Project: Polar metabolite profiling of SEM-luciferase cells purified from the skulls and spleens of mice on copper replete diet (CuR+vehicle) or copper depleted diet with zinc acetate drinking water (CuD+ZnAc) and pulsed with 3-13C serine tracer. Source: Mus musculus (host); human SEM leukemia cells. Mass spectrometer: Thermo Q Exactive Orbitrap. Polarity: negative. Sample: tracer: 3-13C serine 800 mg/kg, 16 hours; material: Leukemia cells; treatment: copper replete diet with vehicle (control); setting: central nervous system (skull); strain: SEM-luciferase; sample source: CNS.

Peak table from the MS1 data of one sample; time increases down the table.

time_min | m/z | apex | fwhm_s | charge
7.92 | 383.065 | 7.2e5 | 16 | -
7.92 | 242.177 | 7.0e5 | 15 | -
7.92 | 287.042 | 6.2e5 | 10 | -
7.92 | 116.036 | 5.6e5 | 19 | -
7.92 | 122.025 | 5.1e5 | 16 | -
7.92 | 419.066 | 5.0e5 | 13 | -
7.92 | 116.072 | 4.8e5 | 15 | -
7.92 | 449.024 | 4.8e5 | 10 | -
7.92 | 83.025 | 3.7e5 | 22 | -
7.92 | 84.009 | 3.6e5 | 13 | -
7.92 | 75.024 | 2.3e5 | 9 | -
7.94 | 249.062 | 6.1e5 | 25 | -
7.94 | 221.083 | 4.9e5 | 15 | -
7.94 | 107.992 | 4.2e5 | 7 | -
7.94 | 401.058 | 3.6e5 | 10 | -
7.94 | 100.987 | 3.2e5 | 16 | -
7.94 | 441.090 | 3.1e5 | 10 | -
7.96 | 255.234 | 2.1e6 | 22 | -
7.96 | 383.987 | 1.8e6 | 13 | 1
7.96 | 138.986 | 1.7e6 | 23 | -
7.96 | 155.993 | 1.2e6 | 15 | -
7.96 | 331.052 | 1.2e6 | 23 | -
7.96 | 135.946 | 1.1e6 | 21 | -
7.96 | 295.886 | 7.9e5 | 14 | -
7.96 | 512.105 | 4.2e5 | 7 | -
7.96 | 345.028 | 4.0e5 | 14 | -
7.96 | 603.058 | 4.0e5 | 11 | -
7.96 | 143.047 | 3.6e5 | 15 | -
7.96 | 410.092 | 3.3e5 | 8 | -
7.98 | 678.140 | 3.2e6 | 8 | 1
7.98 | 435.080 | 2.8e6 | 14 | -
7.98 | 538.084 | 1.5e6 | 8 | -
7.98 | 114.056 | 1.2e6 | 17 | -
7.98 | 335.063 | 1.2e6 | 11 | -
7.98 | 404.016 | 1.0e6 | 7 | -
7.98 | 122.991 | 7.3e5 | 15 | -
7.98 | 168.043 | 5.1e5 | 9 | -
7.98 | 276.037 | 4.1e5 | 13 | -
7.98 | 85.005 | 3.4e5 | 18 | -
7.98 | 286.920 | 3.2e5 | 7 | -
8.00 | 232.984 | 2.3e6 | 18 | -
8.00 | 166.055 | 1.1e6 | 13 | -
8.00 | 503.056 | 1.1e6 | 16 | -
8.00 | 136.041 | 9.1e5 | 17 | -
8.00 | 234.981 | 8.8e5 | 16 | -
8.00 | 521.081 | 5.6e5 | 6 | -
8.00 | 368.040 | 5.6e5 | 7 | -
8.00 | 205.036 | 5.3e5 | 6 | -
8.00 | 407.065 | 5.1e5 | 9 | -
8.00 | 200.025 | 5.1e5 | 8 | -
8.00 | 556.096 | 4.7e5 | 5 | -
8.00 | 279.073 | 3.6e5 | 18 | -
8.02 | 693.124 | 1.8e6 | 7 | 1
8.02 | 80.965 | 1.6e6 | 23 | -
8.02 | 421.064 | 1.1e6 | 11 | -
8.02 | 408.061 | 1.1e6 | 13 | -
8.02 | 493.054 | 1.0e6 | 8 | -
8.02 | 313.054 | 9.6e5 | 14 | -
8.02 | 259.978 | 8.6e5 | 19 | -
8.02 | 181.967 | 7.3e5 | 6 | -
8.02 | 409.045 | 6.5e5 | 6 | -
8.02 | 76.970 | 5.9e5 | 14 | -
8.02 | 205.160 | 5.3e5 | 14 | -
8.02 | 110.025 | 5.1e5 | 17 | -
8.04 | 203.020 | 2.1e6 | 10 | -
8.04 | 698.083 | 1.8e6 | 9 | 1
8.04 | 134.048 | 1.5e6 | 15 | -
8.04 | 165.020 | 9.3e5 | 11 | -
8.04 | 449.076 | 8.3e5 | 11 | -
8.04 | 461.076 | 8.1e5 | 11 | -
8.04 | 576.033 | 7.8e5 | 7 | -
8.04 | 333.048 | 7.0e5 | 13 | -
8.04 | 506.098 | 6.0e5 | 18 | -
8.04 | 226.019 | 5.0e5 | 16 | -
8.04 | 153.994 | 4.1e5 | 8 | -
8.06 | 119.035 | 3.1e6 | 15 | -
8.06 | 365.038 | 1.4e6 | 15 | -
8.06 | 110.991 | 1.3e6 | 17 | -
8.06 | 350.976 | 8.1e5 | 24 | -
8.06 | 254.035 | 7.2e5 | 6 | -
8.06 | 381.009 | 7.1e5 | 8 | -
8.06 | 550.147 | 5.6e5 | 11 | -
8.06 | 386.067 | 4.9e5 | 6 | -
8.08 | 393.050 | 2.2e6 | 9 | -
8.08 | 607.940 | 1.4e6 | 16 | -
8.08 | 127.052 | 1.1e6 | 6 | -
8.08 | 499.130 | 1.0e6 | 8 | -
8.08 | 369.058 | 9.5e5 | 9 | -
8.08 | 108.013 | 6.1e5 | 5 | -
8.10 | 316.035 | 1.3e6 | 8 | -
8.10 | 721.104 | 1.1e6 | 5 | -
8.12 | 192.024 | 2.9e6 | 38 | -
8.12 | 253.003 | 1.6e6 | 5 | -
8.12 | 912.134 | 1.5e6 | 8 | -
8.12 | 963.153 | 1.2e6 | 7 | -
8.13 | 79.957 | 2.6e6 | 13 | -
8.13 | 86.001 | 1.9e6 | 7 | -
8.13 | 406.010 | 1.6e6 | 5 | -
8.13 | 258.986 | 1.5e6 | 19 | -
8.13 | 125.005 | 1.4e6 | 13 | -
